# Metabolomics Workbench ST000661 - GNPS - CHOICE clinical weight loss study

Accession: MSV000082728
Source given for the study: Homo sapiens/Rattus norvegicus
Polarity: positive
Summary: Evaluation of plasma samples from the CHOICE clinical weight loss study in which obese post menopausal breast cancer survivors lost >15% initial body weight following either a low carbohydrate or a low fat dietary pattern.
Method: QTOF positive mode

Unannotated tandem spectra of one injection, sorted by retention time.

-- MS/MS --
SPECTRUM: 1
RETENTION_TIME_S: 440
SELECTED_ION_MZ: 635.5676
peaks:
    335.257; 6
    336.260; 7
    337.272; 17
    338.277; 17
    339.290; 7
    340.292; 9
    600.507; 100
    618.515; 49

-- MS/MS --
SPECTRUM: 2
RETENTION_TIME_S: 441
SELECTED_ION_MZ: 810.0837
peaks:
    184.072; 100
    185.075; 5
    263.274; 10
    610.590; 4
    616.176; 18
    626.584; 37
    626.608; 7
    627.549; 4
    750.583; 42
    751.538; 12
    788.634; 23
    807.594; 5

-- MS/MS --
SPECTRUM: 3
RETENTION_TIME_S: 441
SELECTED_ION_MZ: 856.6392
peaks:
    184.073; 18
    651.584; 5
    761.510; 1
    775.570; 3
    775.592; 2
    796.638; 1
    797.507; 3
    797.545; 3
    798.634; 34
    834.650; 2
    856.640; 100

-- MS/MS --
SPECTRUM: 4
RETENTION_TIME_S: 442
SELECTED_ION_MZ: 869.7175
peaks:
    184.073; 27
    811.605; 22
    811.668; 100
    869.706; 19

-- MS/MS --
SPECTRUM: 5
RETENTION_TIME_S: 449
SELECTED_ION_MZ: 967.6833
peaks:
    184.074; 14
    773.651; 100
    967.678; 29

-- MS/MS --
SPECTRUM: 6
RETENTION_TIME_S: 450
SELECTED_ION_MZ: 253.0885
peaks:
    59.064; 38
    116.969; 80
    134.978; 4
    152.987; 3
    195.036; 100
    253.090; 8

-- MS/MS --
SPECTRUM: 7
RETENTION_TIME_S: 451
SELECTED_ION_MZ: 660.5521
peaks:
    67.059; 2
    173.132; 3
    287.232; 8
    289.252; 5
    311.261; 7
    311.278; 4
    313.261; 2
    337.279; 54
    339.292; 35
    339.312; 5
    361.267; 5
    363.289; 10
    389.322; 3
    625.516; 66
    643.531; 60
    660.551; 100

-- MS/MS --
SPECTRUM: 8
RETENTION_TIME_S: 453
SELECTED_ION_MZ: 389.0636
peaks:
    116.969; 33
    134.980; 4
    195.036; 100
    371.054; 17
    389.063; 4

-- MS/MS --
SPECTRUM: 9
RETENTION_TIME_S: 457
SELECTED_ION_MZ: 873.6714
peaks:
    86.099; 11
    184.073; 46
    185.076; 11
    198.090; 4
    554.323; 3
    776.582; 8
    802.702; 4
    814.123; 4
    814.583; 15
    814.683; 13
    815.687; 100
    835.661; 26
    843.659; 21

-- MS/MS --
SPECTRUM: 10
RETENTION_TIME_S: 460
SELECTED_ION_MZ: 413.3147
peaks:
    104.110; 4
    162.948; 63
    222.024; 24
    232.978; 39
    232.994; 18
    293.003; 100
    293.035; 20
    404.308; 24

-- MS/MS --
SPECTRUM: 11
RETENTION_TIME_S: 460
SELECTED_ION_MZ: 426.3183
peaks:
    86.098; 1
    104.105; 1
    136.931; 1
    162.947; 13
    184.071; 1
    222.019; 5
    264.267; 14
    307.204; 2
    417.314; 22
    426.319; 100

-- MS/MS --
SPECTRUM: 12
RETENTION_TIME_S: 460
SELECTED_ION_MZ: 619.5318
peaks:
    191.182; 2
    265.275; 2
    291.232; 2
    305.254; 5
    337.283; 10
    339.295; 5
    521.459; 2
    527.479; 11
    545.489; 13
    583.510; 5
    601.517; 56
    619.527; 100
